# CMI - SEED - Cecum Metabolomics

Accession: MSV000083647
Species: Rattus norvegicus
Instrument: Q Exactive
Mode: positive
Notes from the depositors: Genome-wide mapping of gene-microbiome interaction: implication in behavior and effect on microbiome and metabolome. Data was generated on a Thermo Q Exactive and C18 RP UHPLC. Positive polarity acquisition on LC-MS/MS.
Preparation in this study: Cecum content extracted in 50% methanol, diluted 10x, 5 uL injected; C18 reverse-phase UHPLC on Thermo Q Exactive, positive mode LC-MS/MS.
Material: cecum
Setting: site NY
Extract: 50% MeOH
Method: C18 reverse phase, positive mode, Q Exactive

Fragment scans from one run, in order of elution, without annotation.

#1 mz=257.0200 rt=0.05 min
strong (>30%): 189.0316 111.0892
medium (5-30%): 140.0680 115.9789 100.1262
weak (<5%): 68.0050

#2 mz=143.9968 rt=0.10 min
strong (>30%): 84.9598
medium (5-30%): 122.0192 120.9809 120.0235 102.9702 102.9480 97.0075

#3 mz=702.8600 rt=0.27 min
strong (>30%): 226.9515 158.9641 90.9766
medium (5-30%): 362.9260
weak (<5%): 294.9373 227.9554

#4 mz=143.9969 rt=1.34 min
strong (>30%): 84.9598
medium (5-30%): 122.0192 120.0236 102.9703 97.0076
weak (<5%): 120.9806 102.9484

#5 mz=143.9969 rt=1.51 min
strong (>30%): 84.9598
medium (5-30%): 122.0192 120.9810 120.0236 102.9702 97.0074

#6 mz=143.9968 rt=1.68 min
strong (>30%): 84.9598
medium (5-30%): 122.0191 120.0235 102.9702 97.0078
weak (<5%): 120.9809

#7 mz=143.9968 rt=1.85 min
strong (>30%): 122.0192 120.0235 84.9598
medium (5-30%): 102.9701 97.0076
weak (<5%): 121.9661 120.9802 102.0132

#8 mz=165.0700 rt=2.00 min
strong (>30%): 165.0697 142.9671 120.0811

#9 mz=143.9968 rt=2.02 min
strong (>30%): 122.0192 84.9598
medium (5-30%): 120.9808 120.0236 102.9702 97.0076
weak (<5%): 121.9659 102.0127

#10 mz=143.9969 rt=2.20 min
strong (>30%): 122.0192 120.0236 84.9598
medium (5-30%): 121.9664 120.9809 102.9701 97.0078
weak (<5%): 86.0963 72.0811

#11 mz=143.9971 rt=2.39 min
strong (>30%): 122.0193 120.0237 84.9598
medium (5-30%): 121.9666 120.9814 102.9704 102.0134 97.0079
weak (<5%): 120.9658 86.0966 78.9973

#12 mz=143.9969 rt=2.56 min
strong (>30%): 122.0193 120.0236 84.9598
medium (5-30%): 121.9663 120.9809 102.9703 97.0076
weak (<5%): 86.0966 60.9581

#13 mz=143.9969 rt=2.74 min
strong (>30%): 122.0192 120.0235 84.9597
medium (5-30%): 121.9665 102.9702 97.0078
weak (<5%): 128.0621 120.9808 86.0964 78.9973 71.9520 56.9653

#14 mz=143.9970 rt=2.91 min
strong (>30%): 122.0191 120.0235 84.9597
medium (5-30%): 121.9661 120.9810 102.9701 102.0131 97.0077
weak (<5%): 86.0965 78.9970 60.9580

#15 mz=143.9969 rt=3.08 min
strong (>30%): 122.0192 120.0236 84.9598
medium (5-30%): 121.9661 120.9809 103.0541 102.9702 97.0076 78.9972
weak (<5%): 102.0133 86.0965 60.9581 56.9652

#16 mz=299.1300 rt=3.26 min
strong (>30%): 281.1168 263.1068 133.0651 107.0491
medium (5-30%): 299.1263 282.1201 253.0863 225.0908 187.0752 179.0709 161.0603 145.0645 93.9286 75.9425

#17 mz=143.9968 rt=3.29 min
strong (>30%): 122.0192 120.0236 84.9598
medium (5-30%): 121.9661 120.9811 102.9702 102.0129 97.0075 60.9581
weak (<5%): 117.0701 103.0541 78.9974 62.9293

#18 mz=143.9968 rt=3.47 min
strong (>30%): 122.0192 120.0236 84.9598
medium (5-30%): 121.9661 102.9702 97.0076 60.9581
weak (<5%): 120.9810 78.9973 62.9292 56.9653

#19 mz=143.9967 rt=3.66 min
strong (>30%): 122.0191 120.0235 84.9598
medium (5-30%): 121.9661 102.9703 97.0074 60.9580
weak (<5%): 120.9806 103.9556 103.0543 79.0182 78.9969 62.9294

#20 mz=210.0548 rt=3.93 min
strong (>30%): 187.0388 169.0284
medium (5-30%): 205.0495 185.9850 167.9738 56.9652
weak (<5%): 188.0415 84.9599 83.9758 72.9374

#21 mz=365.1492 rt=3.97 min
strong (>30%): 319.1174 301.1063
medium (5-30%): 342.1333 324.1224 320.1207 272.0186 249.0396 231.0291
weak (<5%): 342.0958 302.1107

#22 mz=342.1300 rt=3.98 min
strong (>30%): 319.1176 301.1076
medium (5-30%): 342.1335 324.1213 320.1187 254.0702 249.0398 231.0297
weak (<5%): 318.0806 283.0977 269.2469 234.8592 227.0583 215.9367 211.0351 132.1375 118.8682

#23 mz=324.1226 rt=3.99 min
strong (>30%): 319.1175 301.1065
medium (5-30%): 249.0395 231.0282 213.0187
weak (<5%): 320.1198

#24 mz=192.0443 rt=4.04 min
strong (>30%): 187.0389 169.0284
medium (5-30%): 56.9652
weak (<5%): 133.0648 105.0698 83.9760

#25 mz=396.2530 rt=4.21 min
strong (>30%): 371.2582 275.1275 250.1325 232.1217
medium (5-30%): 389.2708 372.2613 293.1380 257.1167 233.1252 214.1114 139.1117
weak (<5%): 353.2458 251.1353 215.1139 136.1181 71.0859 69.0701 66.9170 61.0400

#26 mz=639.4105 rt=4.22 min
strong (>30%): 371.2580 232.1219
medium (5-30%): 439.2586 414.2635 396.2531 389.2684 372.2611 353.2472 275.1274 257.1168 250.1323 214.1112
weak (<5%): 457.2694 440.2629 293.1377 233.1257

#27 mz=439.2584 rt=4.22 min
strong (>30%): 371.2581 275.1274 250.1324 232.1219
medium (5-30%): 389.2685 372.2617 353.2470 293.1380 257.1171 233.1254 214.1112
weak (<5%): 439.2592 414.2635 396.2530 394.2737 390.2725 354.2512 276.1319 196.0990 71.0858

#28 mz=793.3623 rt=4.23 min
strong (>30%): 321.1200 199.0114 181.0007
medium (5-30%): 339.1316
weak (<5%): 217.0216 138.9787

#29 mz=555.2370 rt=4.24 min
strong (>30%): 311.0946 286.0993 127.9694 105.0035
medium (5-30%): 329.1057 289.1132 187.0171 102.9740 87.9771 62.9822
weak (<5%): 414.0801 381.2592 318.2792 312.1000 285.1154 246.7364 246.1087 243.0925 185.0449 144.9964 97.8815 95.0809

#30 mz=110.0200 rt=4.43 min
strong (>30%): 87.0041 67.0546
medium (5-30%): 96.0095
weak (<5%): 98.8952 93.0704 93.0448 82.0652 81.0700 77.9988 72.9372 69.0702 69.0451 55.0548

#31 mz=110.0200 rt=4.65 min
strong (>30%): 87.0040
medium (5-30%): 96.0093 77.9989 67.0545
weak (<5%): 81.0699 72.9375

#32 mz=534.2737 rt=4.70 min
strong (>30%): 465.2523 447.2394
medium (5-30%): 493.2506 466.2533 448.2482 429.2328
weak (<5%): 164.0183 146.1640 61.9093

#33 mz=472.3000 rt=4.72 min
strong (>30%): 431.2765
medium (5-30%): 432.2807
weak (<5%): 431.2199 192.8038 182.1197 67.9907

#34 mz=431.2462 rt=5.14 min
strong (>30%): 431.2460 413.2362
medium (5-30%): 423.3772 74.0475

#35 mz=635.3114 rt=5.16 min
strong (>30%): 349.1430
medium (5-30%): 510.2246 385.1444 367.1564 350.1468 331.1349 242.0702 224.0585
weak (<5%): 456.2183 343.1363 334.7187 301.2666 224.0402 160.9696

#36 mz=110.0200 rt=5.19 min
strong (>30%): 87.0040
medium (5-30%): 96.0092 77.9989
weak (<5%): 90.9476 86.0064 72.9373 67.0546

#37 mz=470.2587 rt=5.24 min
strong (>30%): 447.2419 429.2296
medium (5-30%): 448.2463
weak (<5%): 351.3766 298.2750 70.9752

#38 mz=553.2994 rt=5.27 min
strong (>30%): 202.0839
medium (5-30%): 327.1679 148.0730
weak (<5%): 535.3437 371.3716 203.0874 184.0735 152.8819 118.9927

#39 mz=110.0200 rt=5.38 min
strong (>30%): 87.0041
medium (5-30%): 96.0093 77.9989 67.0547
weak (<5%): 81.0700 72.9374 69.0702

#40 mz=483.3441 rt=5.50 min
strong (>30%): 483.3473 312.2908
medium (5-30%): 461.2281 60.0731
weak (<5%): 91.1201

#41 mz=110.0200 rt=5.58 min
strong (>30%): 87.0041
medium (5-30%): 96.0093 77.9989
weak (<5%): 90.9477 88.0041 86.0064 72.9373 67.0546

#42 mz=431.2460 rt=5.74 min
strong (>30%): 431.2461 413.2352
medium (5-30%): 414.2366 395.2285

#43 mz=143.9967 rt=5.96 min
strong (>30%): 122.0191 121.9661 84.9598
medium (5-30%): 120.9650 120.0236 103.9555 102.9704 88.0232 79.0179 62.9295 60.9582
weak (<5%): 97.0282 70.0128 56.9652

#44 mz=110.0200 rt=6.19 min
strong (>30%): 87.0041
medium (5-30%): 96.0093 77.9989
weak (<5%): 90.9476 86.0062 72.9372 67.0546

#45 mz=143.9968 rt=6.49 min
strong (>30%): 121.9661 79.0181
medium (5-30%): 122.0189 120.9649 103.9555 88.0231 84.9598 62.9294 60.9581
weak (<5%): 120.0237 102.9705 97.0078 70.0126 56.9653

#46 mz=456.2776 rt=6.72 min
strong (>30%): 451.2743 433.2631 80.9480
medium (5-30%): 434.2663 415.2536 193.0932 163.7978 151.0627

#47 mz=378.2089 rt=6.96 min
strong (>30%): 355.1921 337.1824 335.1669
medium (5-30%): 378.2054 338.1852 204.1750 168.2174 166.0949 144.0666

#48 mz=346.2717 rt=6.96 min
strong (>30%): 346.2738
weak (<5%): 86.9567

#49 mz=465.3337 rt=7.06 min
strong (>30%): 465.3349
medium (5-30%): 312.3263 307.1662 297.9596 294.3174

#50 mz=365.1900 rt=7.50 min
strong (>30%): 319.1564 301.1461 281.1196
medium (5-30%): 324.1628 320.1602 309.1835 302.1493 301.1147 299.1286 283.1350 279.1041
weak (<5%): 256.1389 238.8810

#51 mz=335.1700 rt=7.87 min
strong (>30%): 335.1667 333.1516
medium (5-30%): 331.1350
weak (<5%): 314.2264 285.1294 237.0557 209.9436 169.8916 124.1112 104.9455 90.9480 70.9582

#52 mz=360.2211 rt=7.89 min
strong (>30%): 337.2046 319.1942
medium (5-30%): 320.1969
weak (<5%): 338.2068 337.2419 223.0129 210.7614 209.9167 157.0888 56.9652

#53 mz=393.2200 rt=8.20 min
strong (>30%): 347.1882 329.1771
medium (5-30%): 330.1814 327.1609 311.1658 309.1504 307.1352
weak (<5%): 352.1963 348.1927

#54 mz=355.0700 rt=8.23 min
strong (>30%): 355.0707 285.0092 91.0573 73.0471
medium (5-30%): 323.7639 313.2931 268.9782 189.0056 131.0888 117.0731 116.9722 95.0160 93.0366 79.0212 77.0057 75.0263 71.0857 61.0109
weak (<5%): 126.0355

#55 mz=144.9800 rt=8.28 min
strong (>30%): 121.9662
medium (5-30%): 103.9556 62.9295
weak (<5%): 144.9821 120.9650

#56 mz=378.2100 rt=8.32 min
strong (>30%): 355.1929 337.1820 335.1664
medium (5-30%): 356.1962 353.1758 338.1857 333.1508
weak (<5%): 378.2098 257.0845 189.1345 113.1233 108.0784 90.9478 72.9373

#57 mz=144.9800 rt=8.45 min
strong (>30%): 121.9661
medium (5-30%): 103.9555 62.9295
weak (<5%): 144.9822 120.9649

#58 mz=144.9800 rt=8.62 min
strong (>30%): 121.9661
medium (5-30%): 103.9555 62.9294
weak (<5%): 144.9823 120.9649

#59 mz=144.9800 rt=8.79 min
strong (>30%): 121.9661
medium (5-30%): 103.9556 62.9294
weak (<5%): 144.9822 120.9650

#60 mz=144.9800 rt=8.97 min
strong (>30%): 121.9661
medium (5-30%): 103.9555 62.9295
weak (<5%): 144.9818 120.9646
